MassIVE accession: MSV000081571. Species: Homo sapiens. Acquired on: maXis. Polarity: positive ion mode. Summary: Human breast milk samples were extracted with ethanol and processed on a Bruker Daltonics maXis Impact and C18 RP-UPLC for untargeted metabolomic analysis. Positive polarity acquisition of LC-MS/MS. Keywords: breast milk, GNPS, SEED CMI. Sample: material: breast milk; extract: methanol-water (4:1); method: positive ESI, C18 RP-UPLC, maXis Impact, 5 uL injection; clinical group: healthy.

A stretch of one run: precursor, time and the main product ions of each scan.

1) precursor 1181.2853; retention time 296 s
226.1169 999
323.1714 600
438.2343 527
436.2521 505
511.2891 393
183.1464 317
624.3664 312
327.1652 297
1143.6484 270
211.1438 266
470.2480 235
598.3069 233
198.1221 231
439.2430 231
1059.6149 218
282.1816 197
862.4825 197
354.1791 188
312.2223 176
199.1443 173
806.4357 170
169.1311 157
1144.6688 157
453.2535 153
197.1271 151
215.1403 149
138.0517 146
581.3036 143

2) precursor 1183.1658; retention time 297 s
226.1189 999
436.2542 453
183.1494 397
211.1465 386
438.2354 332
199.1440 331
323.1707 275
171.1499 267
624.3707 225
511.2880 216
598.3016 207
226.1539 192
312.2294 189
1059.6151 181
197.1287 166
110.0716 163
339.2026 156
341.1849 156
470.2437 154
169.1340 147
227.1052 147
308.1993 147
198.1243 139
422.2378 135
257.1223 129
205.1147 129
310.2122 129
1060.6320 127

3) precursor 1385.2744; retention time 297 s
226.1191 999
436.2581 517
345.1758 450
511.2827 371
211.1429 354
438.2377 280
327.1643 267
323.1760 259
624.3726 236
410.2419 234
341.1794 232
535.3163 176
204.0872 171
354.1745 170
780.4374 167
566.3246 160
946.5426 159
606.3536 158
217.1332 153
183.1511 150
440.2577 145
697.3634 145
572.8339 140
887.4772 132
340.1596 128
367.2296 127
846.4370 127
321.1995 126

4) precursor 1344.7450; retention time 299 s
226.1202 999
211.1435 510
436.2516 376
183.1512 345
1059.6063 317
323.1722 293
198.1237 255
367.2331 254
410.2433 242
862.4738 235
340.1614 234
282.1833 233
511.2830 222
115.0888 202
268.1721 193
339.2066 192
776.4614 186
453.2419 184
437.2596 180
169.0980 178
480.3206 164
217.1338 149
227.1032 145
356.1886 145
197.1318 143
354.1770 141
567.3345 141
1052.5778 124

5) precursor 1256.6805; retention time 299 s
226.1175 999
438.2350 661
436.2551 556
211.1427 432
183.1481 425
598.2990 284
439.2383 270
511.2822 252
323.1722 249
327.1674 229
198.1234 211
367.2392 209
624.3701 189
470.2377 180
268.1644 178
227.1199 172
687.3734 156
487.2670 146
342.1817 144
257.1224 141
344.1928 140
512.2891 139
440.2478 138
341.1884 134
408.2580 131
473.2390 131
260.1056 129
339.2024 129

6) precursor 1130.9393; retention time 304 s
226.1179 999
183.1486 421
211.1434 307
436.2533 299
323.1722 249
624.3740 233
598.3007 225
511.2812 215
198.1248 196
327.1659 196
697.3615 145
354.1776 144
946.5361 143
601.2958 138
268.1646 136
339.1989 132
197.1259 123
448.2263 122
453.2452 119
729.4086 114
552.3196 113
212.1454 108
342.1829 108
452.2890 108
862.4707 101
257.1230 99
260.1042 89
572.3348 88

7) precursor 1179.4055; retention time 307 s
226.1184 999
341.1836 621
183.1485 238
436.2549 225
323.1705 175
211.1426 174
198.1223 171
511.2861 162
227.1202 157
470.2399 154
342.1859 131
1059.6167 121
905.4841 121
422.2451 117
115.0851 111
533.3065 107
697.3681 105
624.3702 104
507.2305 103
598.2905 98
906.4899 93
887.4852 93
408.2546 93
437.2643 87
440.2534 86
327.1661 84
396.2220 81
453.2421 81

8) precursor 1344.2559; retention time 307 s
438.2339 999
439.2370 438
226.1173 412
323.1728 258
436.2542 208
211.1427 192
408.2628 152
183.1507 149
286.1385 134
1059.6178 124
327.1645 108
410.2428 108
624.3699 104
440.2399 104
511.2852 91
946.5447 91
598.3008 89
453.2420 84
1294.0289 84
227.1120 83
233.1293 83
399.2293 81
437.2543 78
1293.0608 77
199.1452 76
381.2139 73
678.3605 72
101.0693 71

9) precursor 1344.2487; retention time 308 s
438.2342 999
226.1180 624
323.1711 371
439.2366 309
183.1479 251
1059.6208 221
286.1406 196
436.2530 177
410.2440 176
624.3739 171
437.2645 152
399.2242 146
508.2206 134
381.2174 130
245.1330 122
889.5485 122
440.2382 121
324.1768 120
211.1448 112
268.1637 110
946.5369 110
341.1828 104
511.2908 103
198.1304 103
905.4435 100
1061.5846 99
1062.6068 98
722.4122 98

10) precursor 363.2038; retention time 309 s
237.1008 999
219.0885 206
255.1102 119
238.0990 56
201.0802 45
363.2070 45
183.0761 19
260.1199 17
361.2119 16
275.0785 15
345.1203 15
237.0203 14
184.9865 14
181.0520 13
203.0490 13
320.1496 13
293.0384 13
296.0671 13
281.1559 12
271.0831 12
221.0741 12
309.9890 11
211.9593 11
240.0965 11
152.0528 11
204.9237 11
237.2597 11
246.0548 11

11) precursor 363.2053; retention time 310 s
237.1002 999
219.0903 266
255.1108 204
238.1064 161
201.0788 130
183.0682 77
239.1085 42
260.1189 28
151.1148 28
327.1819 27
220.0890 26
123.0103 26
258.0866 23
215.0345 21
157.0276 21
149.0102 20
237.0351 20
207.0537 19
287.1490 19

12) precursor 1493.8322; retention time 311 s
226.1179 999
268.1273 719
436.2520 705
399.2215 609
381.2129 607
286.1408 496
511.2870 380
624.3721 372
183.1484 300
1293.3657 279
1293.0433 275
211.1426 242
408.2547 230
440.2522 224
371.2301 224
323.1701 220
905.4350 210
598.3060 210
363.2019 208
470.2475 205
327.1657 204
697.3735 200
422.2403 193
606.3555 192
226.1508 189
862.4777 186
1293.7174 161
400.2280 158

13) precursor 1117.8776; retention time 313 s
226.1178 999
584.3063 469
410.2389 391
453.2433 368
268.1661 356
211.1455 312
367.2316 310
436.2551 307
340.1614 276
473.2408 270
523.3264 247
245.1299 239
411.2440 227
1051.5759 224
183.1484 210
578.3291 207
480.3147 191
889.5505 188
198.1267 181
327.1635 181
624.3693 180
683.3781 179
890.5457 177
318.1408 176
323.1728 176
340.2164 173
233.1268 171
324.2310 161

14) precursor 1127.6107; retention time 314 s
226.1194 999
244.1641 375
453.2411 363
211.1443 361
245.1265 270
436.2495 265
324.2259 259
268.1681 240
227.1182 203
199.1793 203
598.2946 193
682.8941 193
465.2173 179
183.1474 173
410.2359 170
487.2914 166
120.0787 162
390.2408 158
341.1776 145
212.1422 144
367.2457 142
344.1982 139
185.0920 136
437.2286 136
233.1236 131
719.3834 128
788.4226 124
459.2139 120

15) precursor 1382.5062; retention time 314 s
1363.7268 999
1364.7281 690
410.2410 605
736.3638 400
1365.7214 400
1284.6979 398
578.2938 379
268.1640 375
226.1192 372
566.3264 350
367.2298 339
183.1499 326
453.2448 307
961.4764 293
473.2366 286
460.2184 283
282.1789 280
1167.5990 276
1285.6992 271
776.4664 270
465.2143 265
169.0970 262
480.3151 261
1168.6149 249
318.1463 237
636.2961 221
344.1935 215
682.8668 211

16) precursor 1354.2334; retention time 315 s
473.2365 999
226.1192 974
268.1655 791
410.2378 781
1171.6184 671
367.2361 669
453.2411 634
1335.6992 585
682.3647 551
566.3298 537
578.3064 519
682.8752 504
480.3103 501
777.4763 486
318.1439 474
1334.6621 474
183.1519 472
465.2139 461
282.1801 456
677.4019 438
1167.6133 424
437.2170 421
261.1207 407
683.3743 387
567.3268 378
549.3289 375
584.3093 374
244.1639 371

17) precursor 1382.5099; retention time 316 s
1363.7284 999
1364.7303 841
226.1185 834
410.2387 610
566.3306 500
578.2982 489
473.2387 457
367.2315 445
1167.6035 442
268.1636 433
244.1659 423
1284.6948 418
211.1443 393
736.3652 386
584.3066 379
453.2492 373
1365.7378 327
460.2176 320
579.2997 313
480.3154 295
683.3747 272
584.8073 268
282.1802 264
169.0961 263
1285.6910 258
961.4796 251
340.1709 247
682.3640 243

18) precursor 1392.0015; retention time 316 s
1363.7300 999
460.2191 770
736.3672 648
268.1677 595
226.1186 585
1364.7448 575
737.3694 458
244.1629 451
1167.6136 450
1365.7338 448
473.2427 446
183.1509 368
367.2303 356
261.1220 345
410.2400 335
169.0963 321
584.3107 318
461.2257 316
277.1585 306
211.1421 305
682.8743 273
480.3178 270
332.1689 264
249.1586 251
566.3292 245
549.3339 243
739.4220 242
1168.6179 241

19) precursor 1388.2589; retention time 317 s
1363.7330 999
1364.7378 707
367.2325 649
736.3663 575
1365.7252 567
1167.6045 538
226.1207 506
584.8039 464
268.1649 448
584.3087 422
460.2207 417
244.1654 404
340.1596 375
738.9086 365
578.3035 357
169.0980 349
473.2345 339
682.3666 337
465.2183 313
1284.7029 305
480.3173 290
549.3411 283
961.4839 282
737.3690 280
410.2369 278
245.1291 267
636.3062 265
277.1508 262

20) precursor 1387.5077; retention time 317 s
1363.7242 999
1364.7404 868
736.3675 533
1365.7300 490
460.2181 480
578.2969 444
244.1640 407
410.2386 401
473.2419 398
268.1655 390
226.1157 387
367.2319 385
169.0957 372
584.3063 371
480.3123 360
566.3226 346
465.2122 337
682.3651 331
211.1440 329
584.8044 307
1167.6002 285
1168.6144 276
1285.6942 272
682.8636 269
1284.7034 266
282.1808 261
453.2417 249
411.2423 241

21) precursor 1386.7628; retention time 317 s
1363.7269 999
1364.7273 653
226.1198 559
578.2994 486
367.2347 484
410.2395 476
268.1629 466
1365.7339 463
566.3298 455
183.1499 451
682.3647 427
473.2351 406
1284.6951 406
1167.6068 396
736.3637 372
437.2190 355
244.1675 348
453.2486 342
460.2155 340
584.8036 324
1285.7036 322
169.0960 317
211.1438 314
340.1751 296
584.3058 283
550.3007 280
480.3156 277
889.5510 249

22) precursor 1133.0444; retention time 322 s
226.1195 999
211.1455 383
136.0739 253
183.1511 200
323.1757 183
129.1055 174
354.1734 159
453.2444 156
460.2256 154
436.2545 146
473.2346 145
233.1293 126
448.2324 124
677.3887 120
367.2372 119
862.4794 118
624.3745 116
340.1912 115
511.2837 115
197.1307 110
205.1185 107
226.1574 105
410.2388 103
388.1646 101
339.2015 101
340.1605 99
512.2858 97
245.1284 97

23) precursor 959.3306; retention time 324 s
226.1175 999
211.1420 612
183.1487 516
198.1255 305
862.4817 238
354.1781 216
340.1858 213
453.2468 193
199.1814 186
226.1493 185
217.1298 181
889.5480 176
110.0733 158
515.7667 154
339.2044 147
282.1839 146
473.2448 144
169.1330 141
581.2937 135
697.3545 135
215.1356 133
227.1017 131
566.3355 129
624.3787 125
533.3073 122
677.3892 122
511.2855 121
578.3168 121

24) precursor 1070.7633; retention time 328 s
226.1178 999
183.1476 353
226.1531 339
436.2531 290
624.3708 276
323.1724 258
470.2435 247
511.2833 240
211.1478 230
354.1751 225
101.0723 195
115.0891 176
862.4882 171
713.4230 169
257.1220 167
889.5533 159
507.2271 153
493.2722 153
327.1655 152
480.3157 149
227.1524 146
473.2378 145
217.1396 142
212.1422 141
408.2476 141
367.2367 140
572.3245 140
129.1019 138

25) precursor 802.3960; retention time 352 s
337.2739 999
220.0358 236
338.2739 232
250.0470 78
556.3040 75
268.0558 59
784.3843 53
802.3989 43
257.1242 35
430.1042 32
585.3557 31
604.3305 30
466.1221 27
95.0493 27
226.1195 27
109.1037 27
350.1410 25
183.1468 25
268.0822 25
123.1288 23
557.3188 23
169.0990 22
380.0351 22
466.1543 22
676.4264 22
756.9701 22
286.0668 21
631.6402 21

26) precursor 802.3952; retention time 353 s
337.2737 999
220.0376 318
338.2767 246
557.3174 57
161.1343 55
324.0836 50
556.3113 50
221.0495 50
437.1932 47
286.0665 45
320.1760 43
91.0576 43
226.1211 42
250.0443 38
357.0518 37
430.1093 35
777.4131 35
151.0034 35
134.0551 34
268.0615 34
454.1980 34
758.9304 33
338.1921 32
773.1091 32
294.0724 32
627.5650 32
337.2213 31
784.4099 31

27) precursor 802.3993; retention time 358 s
337.2724 999
556.3017 828
538.2966 232
557.3047 223
338.2761 204
152.0697 162
586.3100 161
140.0694 118
220.0354 112
294.0729 102
122.0583 99
558.3061 88
604.3210 80
539.2944 77
802.3976 74
170.0777 68
188.0922 55
587.3213 51
368.1563 47
141.0753 37
339.2872 37
250.0466 35
478.2928 35
766.3719 31
134.0572 30
540.2926 29
605.3300 29
559.3168 26

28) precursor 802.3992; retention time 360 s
337.2741 999
556.3044 736
557.3124 224
338.2786 199
586.3077 160
538.2951 153
170.0804 114
152.0697 112
220.0345 95
122.0592 92
294.0710 87
604.3196 72
188.0899 72
539.2870 61
206.1023 50
140.0700 45
120.0817 44
558.3075 42
350.1418 41
587.3196 38
766.3772 38
153.0694 36
145.0478 35
472.2831 34
189.0956 33
221.0488 33
276.0643 30
568.2890 29

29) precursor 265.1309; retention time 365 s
265.1324 999
247.1195 519
211.1005 190
229.1115 154
230.1107 44
248.1295 44
247.1880 35
212.1023 31
247.0889 29
193.0494 25
249.1313 22
128.9809 21
109.0907 17
165.0305 17
248.1658 16

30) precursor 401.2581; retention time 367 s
265.1316 999
247.1211 651
229.1112 212
266.1382 93
283.1414 85
248.1236 79
211.0994 72
249.1525 48
230.1146 36
267.1314 22
247.0827 20
401.2587 18
247.2061 17
265.1810 15
190.9579 13
131.0002 12
245.1105 12
269.1372 11
286.8994 11
287.1751 11
385.2807 11
151.0261 11
85.0524 11
229.1755 11
84.9575 11
100.9900 11
288.1724 11
230.9847 11
